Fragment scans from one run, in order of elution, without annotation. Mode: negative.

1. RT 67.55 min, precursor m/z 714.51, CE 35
Peak m/z;Relative intensity
279.19;9999
255.18;2998
280.20;1742
452.21;1548
459.23;400
453.21;360
256.31;349
476.24;208
460.21;201

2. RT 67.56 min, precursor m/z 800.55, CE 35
Peak m/z;Relative intensity
740.31;9999
741.39;1492
730.44;313

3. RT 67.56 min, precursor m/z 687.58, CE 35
Peak m/z;Relative intensity
641.46;9999
642.61;965

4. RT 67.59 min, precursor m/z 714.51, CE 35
Peak m/z;Relative intensity
279.17;9999
255.14;2585
452.22;1878
280.26;1614
256.16;567
459.13;481
453.28;342
460.17;233
475.99;222

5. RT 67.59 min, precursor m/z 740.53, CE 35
Peak m/z;Relative intensity
281.22;9999
279.17;8803
476.15;1438
282.23;1333
280.23;1272
277.12;1037
478.34;991
697.57;618
504.19;435
678.35;336

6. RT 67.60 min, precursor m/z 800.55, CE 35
Peak m/z;Relative intensity
740.29;9999
741.32;2026
730.37;382
714.29;262

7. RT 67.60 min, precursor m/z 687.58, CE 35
Peak m/z;Relative intensity
641.50;9999
642.45;896

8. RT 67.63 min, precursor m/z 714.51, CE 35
Peak m/z;Relative intensity
279.18;9999
255.20;2722
452.25;1581
280.32;1061
256.24;379
459.20;355
453.34;239
434.21;207

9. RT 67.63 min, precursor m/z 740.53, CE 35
Peak m/z;Relative intensity
281.20;9999
279.22;7699
282.20;1900
476.18;1639
478.25;1410
280.37;1149
277.29;809
697.50;704
477.16;377
671.84;319

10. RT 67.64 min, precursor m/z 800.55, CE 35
Peak m/z;Relative intensity
740.30;9999
741.38;1034
730.38;373
752.49;305
738.34;267

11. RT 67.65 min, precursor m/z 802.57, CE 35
Peak m/z;Relative intensity
740.34;9999
742.34;8783
741.36;4567
743.38;1001
756.49;474

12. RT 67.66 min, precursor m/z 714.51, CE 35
Peak m/z;Relative intensity
279.16;9999
255.13;2558
452.18;1824
280.28;1401
256.18;477
459.32;393
453.30;329

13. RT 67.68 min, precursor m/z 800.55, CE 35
Peak m/z;Relative intensity
740.33;9999
741.38;1194
730.40;407
714.37;271
753.35;207

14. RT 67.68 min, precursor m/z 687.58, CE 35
Peak m/z;Relative intensity
641.52;9999
642.50;1050

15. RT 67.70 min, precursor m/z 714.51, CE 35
Peak m/z;Relative intensity
279.13;9999
255.16;3366
280.17;1706
452.24;1636
459.33;361
453.29;318
256.22;309
476.12;204

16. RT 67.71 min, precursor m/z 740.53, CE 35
Peak m/z;Relative intensity
281.25;9999
279.21;7314
282.27;1736
476.27;1356
280.19;1169
277.30;970
478.24;945
697.38;826
504.27;404
671.62;384

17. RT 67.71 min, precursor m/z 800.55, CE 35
Peak m/z;Relative intensity
740.31;9999
741.41;1122
730.43;382

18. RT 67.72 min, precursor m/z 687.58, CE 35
Peak m/z;Relative intensity
641.54;9999
642.47;1279

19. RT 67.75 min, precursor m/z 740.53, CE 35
Peak m/z;Relative intensity
281.24;9999
279.17;7997
282.27;1407
280.19;1346
478.23;1247
476.13;1243
697.51;911
277.21;884
502.25;594
693.75;464

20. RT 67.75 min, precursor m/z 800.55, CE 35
Peak m/z;Relative intensity
740.30;9999
741.39;953
730.43;387
714.39;238

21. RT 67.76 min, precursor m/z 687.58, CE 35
Peak m/z;Relative intensity
641.52;9999
642.48;1124

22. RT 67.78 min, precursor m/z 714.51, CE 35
Peak m/z;Relative intensity
279.16;9999
255.20;2832
452.20;1485
280.20;1440
256.29;357
453.18;320
459.17;290

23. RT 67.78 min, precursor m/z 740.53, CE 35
Peak m/z;Relative intensity
281.25;9999
279.21;7377
282.32;1399
280.25;1255
478.21;1197
476.31;972
277.16;564
502.29;498
697.58;395
504.29;347

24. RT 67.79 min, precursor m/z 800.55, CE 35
Peak m/z;Relative intensity
740.29;9999
741.31;1103
730.48;314
752.31;225

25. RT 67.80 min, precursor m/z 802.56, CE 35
Peak m/z;Relative intensity
742.34;9999
740.31;9848
741.30;4719
743.38;1202
756.31;561

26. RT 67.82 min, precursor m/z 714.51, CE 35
Peak m/z;Relative intensity
279.22;9999
255.19;2846
452.16;1677
280.26;1671
256.14;461
453.15;303
460.34;275
459.19;256

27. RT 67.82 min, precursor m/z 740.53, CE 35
Peak m/z;Relative intensity
281.19;9999
279.18;6835
282.21;1525
476.24;1371
277.18;991
478.21;826
280.17;816
697.63;586
502.36;581
504.25;556

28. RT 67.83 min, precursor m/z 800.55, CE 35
Peak m/z;Relative intensity
740.31;9999
741.38;1055
730.37;337
752.67;258

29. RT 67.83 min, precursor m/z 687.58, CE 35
Peak m/z;Relative intensity
641.55;9999
642.49;868
640.04;208

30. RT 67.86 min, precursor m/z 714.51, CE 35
Peak m/z;Relative intensity
279.19;9999
255.21;2790
452.15;1792
280.15;1561
256.23;400
459.16;381
453.31;286
460.25;230

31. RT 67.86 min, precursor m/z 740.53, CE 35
Peak m/z;Relative intensity
281.24;9999
279.21;7699
282.35;1683
280.34;1612
478.30;1411
476.14;1221
277.22;794
697.65;706
477.37;514
504.15;500

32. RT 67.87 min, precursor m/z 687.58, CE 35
Peak m/z;Relative intensity
641.48;9999
642.57;940

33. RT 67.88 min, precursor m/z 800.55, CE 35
Peak m/z;Relative intensity
740.37;9999
741.31;1672
730.42;422
752.59;265

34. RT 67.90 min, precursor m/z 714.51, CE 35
Peak m/z;Relative intensity
279.18;9999
255.12;2920
452.26;1752
280.24;1526
256.23;381
453.18;350
459.08;346
460.16;206
434.22;201

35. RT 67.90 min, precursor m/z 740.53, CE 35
Peak m/z;Relative intensity
281.19;9999
279.20;8002
476.17;1811
282.17;1623
478.23;1517
280.24;1311
277.21;822
697.51;623
504.38;606
477.17;526

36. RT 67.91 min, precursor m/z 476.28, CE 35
Peak m/z;Relative intensity
279.18;9999
280.14;1878
195.97;271

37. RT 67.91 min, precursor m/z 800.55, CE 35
Peak m/z;Relative intensity
740.32;9999
741.35;870
730.45;337
753.24;265
752.38;216
738.38;201

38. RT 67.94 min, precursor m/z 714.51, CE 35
Peak m/z;Relative intensity
279.17;9999
255.16;2788
452.14;1699
280.17;1516
256.29;388
453.24;371
459.28;272
458.47;206

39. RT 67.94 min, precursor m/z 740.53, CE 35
Peak m/z;Relative intensity
281.15;9999
279.16;7787
282.18;1855
280.27;1313
476.26;1157
478.19;996
277.22;812
697.35;640
504.03;404
502.17;399

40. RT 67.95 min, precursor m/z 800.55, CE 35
Peak m/z;Relative intensity
740.31;9999
741.36;1250
730.33;396
753.34;285

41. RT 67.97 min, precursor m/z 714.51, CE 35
Peak m/z;Relative intensity
279.21;9999
255.22;2866
452.28;1843
280.21;1390
256.33;502
459.09;359
453.33;344
476.20;214

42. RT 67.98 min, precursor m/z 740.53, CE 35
Peak m/z;Relative intensity
281.20;9999
279.21;8993
282.23;1618
280.23;1330
476.27;1273
478.15;1116
697.49;842
277.31;651
670.96;427
503.61;406

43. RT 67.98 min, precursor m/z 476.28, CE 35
Peak m/z;Relative intensity
279.20;9999
280.21;1793
196.03;288

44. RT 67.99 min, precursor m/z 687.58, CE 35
Peak m/z;Relative intensity
641.50;9999
642.47;947

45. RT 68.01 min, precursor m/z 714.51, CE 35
Peak m/z;Relative intensity
279.19;9999
255.14;2622
452.20;1886
280.26;1413
256.16;405
459.28;311
434.25;259
453.21;249
476.31;237
460.15;232

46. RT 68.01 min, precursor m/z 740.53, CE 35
Peak m/z;Relative intensity
281.19;9999
279.19;8783
282.28;1716
280.19;1598
476.18;1548
478.25;1091
697.53;1024
277.26;844
477.21;596
672.98;484

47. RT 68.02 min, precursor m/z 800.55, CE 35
Peak m/z;Relative intensity
740.29;9999
741.40;1756
730.32;325
753.16;250
754.42;210
731.32;202

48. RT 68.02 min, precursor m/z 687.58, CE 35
Peak m/z;Relative intensity
641.49;9999
642.61;842
640.04;238

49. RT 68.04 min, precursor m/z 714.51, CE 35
Peak m/z;Relative intensity
279.16;9999
255.16;3220
452.17;1814
280.27;1516
256.31;512
453.33;485
460.40;369
459.36;200

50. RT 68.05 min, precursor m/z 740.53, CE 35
Peak m/z;Relative intensity
281.18;9999
279.21;8622
280.37;1970
282.23;1610
478.18;1534
476.24;1255
277.26;1027
697.69;774
692.48;422
671.26;347

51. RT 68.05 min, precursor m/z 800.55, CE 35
Peak m/z;Relative intensity
740.26;9999
741.29;1550
730.34;281
753.20;222

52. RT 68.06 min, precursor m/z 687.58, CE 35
Peak m/z;Relative intensity
641.52;9999
642.48;914
640.17;206

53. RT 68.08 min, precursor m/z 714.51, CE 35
Peak m/z;Relative intensity
279.18;9999
255.16;2971
280.25;1858
452.15;1784
459.19;439
256.23;430
460.31;370
453.22;235

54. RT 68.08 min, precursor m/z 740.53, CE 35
Peak m/z;Relative intensity
281.18;9999
279.18;8124
476.20;1791
280.36;1728
282.20;1411
697.40;1044
478.18;646
673.22;505
277.28;504
477.30;496

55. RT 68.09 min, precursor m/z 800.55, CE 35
Peak m/z;Relative intensity
740.34;9999
741.42;2123
730.43;377
731.32;212

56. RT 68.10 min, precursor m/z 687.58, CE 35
Peak m/z;Relative intensity
641.52;9999
642.49;663

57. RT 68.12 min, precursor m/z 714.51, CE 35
Peak m/z;Relative intensity
279.16;9999
255.15;2475
280.24;1446
452.16;1163
256.16;425
459.26;337
434.19;242
453.23;204
476.22;203

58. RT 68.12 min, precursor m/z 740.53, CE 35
Peak m/z;Relative intensity
281.20;9999
279.16;6855
476.22;1549
280.25;1295
282.21;1136
478.27;840
277.17;754
697.54;753
477.46;532
504.19;424

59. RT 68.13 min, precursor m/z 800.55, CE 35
Peak m/z;Relative intensity
740.27;9999
741.31;923
730.42;380

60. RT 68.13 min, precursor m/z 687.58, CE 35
Peak m/z;Relative intensity
641.51;9999
642.48;723

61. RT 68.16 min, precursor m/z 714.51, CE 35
Peak m/z;Relative intensity
279.23;9999
255.21;2903
452.17;1783
280.19;1294
256.31;436
459.23;267
453.25;262

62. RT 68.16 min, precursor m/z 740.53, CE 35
Peak m/z;Relative intensity
281.28;9999
279.23;9184
282.25;1688
280.30;1632
697.48;1019
476.32;1008
277.19;887
478.19;795
480.36;392
671.74;302

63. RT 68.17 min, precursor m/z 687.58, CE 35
Peak m/z;Relative intensity
641.52;9999
642.45;602

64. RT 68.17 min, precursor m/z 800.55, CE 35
Peak m/z;Relative intensity
740.35;9999
741.39;2237
730.48;274
753.37;238
738.38;201

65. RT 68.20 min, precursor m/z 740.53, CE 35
Peak m/z;Relative intensity
281.22;9999
279.22;8354
282.23;1321
476.26;1215
280.18;1100
478.20;1049
277.27;755
697.52;534
477.46;494
504.17;375

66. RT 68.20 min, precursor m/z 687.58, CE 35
Peak m/z;Relative intensity
641.53;9999
642.51;983
640.27;202

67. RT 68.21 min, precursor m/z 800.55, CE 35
Peak m/z;Relative intensity
740.31;9999
741.31;2160
730.37;362
732.37;224
714.29;202

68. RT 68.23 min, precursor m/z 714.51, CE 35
Peak m/z;Relative intensity
279.19;9999
255.21;2661
280.26;1564
452.19;1527
459.21;422
453.30;380
256.12;265

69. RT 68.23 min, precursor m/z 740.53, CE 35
Peak m/z;Relative intensity
281.22;9999
279.24;7841
280.32;1721
476.17;1517
478.14;1448
282.19;1297
697.41;754
277.23;726
670.63;572
278.44;482

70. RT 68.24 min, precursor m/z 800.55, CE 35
Peak m/z;Relative intensity
740.29;9999
741.30;1196
730.36;379
714.15;241

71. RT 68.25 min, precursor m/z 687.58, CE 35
Peak m/z;Relative intensity
641.53;9999
642.55;924

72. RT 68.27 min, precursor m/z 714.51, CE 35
Peak m/z;Relative intensity
279.18;9999
255.18;3261
452.18;1933
280.14;1826
256.19;484
459.09;455
453.27;262
532.38;255
460.24;243

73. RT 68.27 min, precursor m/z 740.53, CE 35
Peak m/z;Relative intensity
281.22;9999
279.18;7841
476.22;1535
280.21;1297
282.36;1195
478.36;1165
277.22;819
697.56;767
670.99;457
692.89;443

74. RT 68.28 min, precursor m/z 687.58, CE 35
Peak m/z;Relative intensity
641.52;9999
642.53;740
640.08;226

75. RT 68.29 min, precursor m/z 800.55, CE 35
Peak m/z;Relative intensity
740.36;9999
741.34;1517
739.75;688
730.34;433
738.43;262
753.32;251
752.33;226

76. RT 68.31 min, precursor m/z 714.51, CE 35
Peak m/z;Relative intensity
279.20;9999
255.17;2661
452.12;1471
280.29;1256
256.28;448
459.11;436
453.22;343

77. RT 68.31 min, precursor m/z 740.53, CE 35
Peak m/z;Relative intensity
281.14;9999
279.18;7836
476.13;1346
282.22;1271
280.16;1061
697.52;998
478.18;994
277.19;858
504.30;404
477.16;339

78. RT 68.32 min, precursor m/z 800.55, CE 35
Peak m/z;Relative intensity
740.25;9999
741.31;1285
730.31;373
752.43;203

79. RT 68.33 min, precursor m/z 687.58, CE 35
Peak m/z;Relative intensity
641.52;9999
642.57;624

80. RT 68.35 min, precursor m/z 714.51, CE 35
Peak m/z;Relative intensity
279.14;9999
255.19;2678
452.22;1617
280.26;1577
459.18;458
460.33;326
256.32;311
453.35;283

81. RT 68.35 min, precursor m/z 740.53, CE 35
Peak m/z;Relative intensity
281.24;9999
279.16;7597
280.30;1570
282.22;1477
478.31;1155
476.13;1012
697.43;796
277.23;702
477.26;376
670.52;316

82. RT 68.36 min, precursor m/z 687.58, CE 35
Peak m/z;Relative intensity
641.51;9999
642.50;773

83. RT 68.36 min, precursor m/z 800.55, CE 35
Peak m/z;Relative intensity
740.30;9999
741.40;956
730.35;410
752.46;235

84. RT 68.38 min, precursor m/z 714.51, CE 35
Peak m/z;Relative intensity
279.22;9999
255.20;3296
452.16;1993
280.30;1706
453.27;252
256.24;252
459.17;249

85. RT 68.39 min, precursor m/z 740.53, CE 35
Peak m/z;Relative intensity
281.22;9999
279.21;8730
280.23;1723
282.28;1670
476.21;1438
478.25;1216
277.19;630
697.56;580
479.32;540
477.31;384

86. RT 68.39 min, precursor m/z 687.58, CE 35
Peak m/z;Relative intensity
641.49;9999
642.54;774

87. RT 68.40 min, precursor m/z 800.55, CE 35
Peak m/z;Relative intensity
740.29;9999
741.35;1922
730.37;391
715.34;282
752.54;264
738.42;257

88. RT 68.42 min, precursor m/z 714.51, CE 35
Peak m/z;Relative intensity
279.17;9999
255.24;2966
280.25;1728
452.21;1479
459.26;432
453.32;311
256.33;291
476.16;251
532.42;227

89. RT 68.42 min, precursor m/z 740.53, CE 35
Peak m/z;Relative intensity
281.26;9999
279.22;8642
280.46;2151
282.25;1810
476.21;1327
478.26;1284
277.16;1009
697.68;897
477.18;401
693.08;328

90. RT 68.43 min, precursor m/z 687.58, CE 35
Peak m/z;Relative intensity
641.56;9999
642.64;688
640.24;230

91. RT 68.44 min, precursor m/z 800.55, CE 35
Peak m/z;Relative intensity
740.36;9999
741.33;1379
739.71;637
730.43;345
738.34;296
714.37;211

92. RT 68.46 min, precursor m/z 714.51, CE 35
Peak m/z;Relative intensity
279.16;9999
255.25;2910
452.21;2070
280.30;1488
256.28;493
453.13;350
460.15;236
533.40;230
476.20;220

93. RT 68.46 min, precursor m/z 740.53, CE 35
Peak m/z;Relative intensity
281.14;9999
279.18;8139
476.11;1488
282.24;1432
280.15;1377
277.22;1069
478.16;1060
697.41;723
670.79;474
504.38;378

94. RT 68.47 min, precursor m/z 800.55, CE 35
Peak m/z;Relative intensity
740.31;9999
741.29;1075
730.47;370

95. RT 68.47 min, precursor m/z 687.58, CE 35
Peak m/z;Relative intensity
641.55;9999
642.48;905

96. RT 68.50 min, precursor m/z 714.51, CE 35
Peak m/z;Relative intensity
279.19;9999
255.21;2900
452.24;1258
280.31;1229
256.31;282
459.02;264
460.28;227

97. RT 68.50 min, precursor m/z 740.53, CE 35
Peak m/z;Relative intensity
281.22;9999
279.18;7192
280.19;1565
476.18;1432
282.19;1427
478.21;1175
697.48;669
277.21;417
670.61;330
283.34;274

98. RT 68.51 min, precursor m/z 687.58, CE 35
Peak m/z;Relative intensity
641.48;9999
642.57;565

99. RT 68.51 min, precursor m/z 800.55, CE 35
Peak m/z;Relative intensity
740.28;9999
741.34;1020
730.34;350
731.45;276
714.45;262
738.34;247
752.58;238

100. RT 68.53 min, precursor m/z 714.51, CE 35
Peak m/z;Relative intensity
279.21;9999
255.22;3244
452.20;1562
280.31;1559
459.15;519
256.14;497
453.19;379
532.42;262
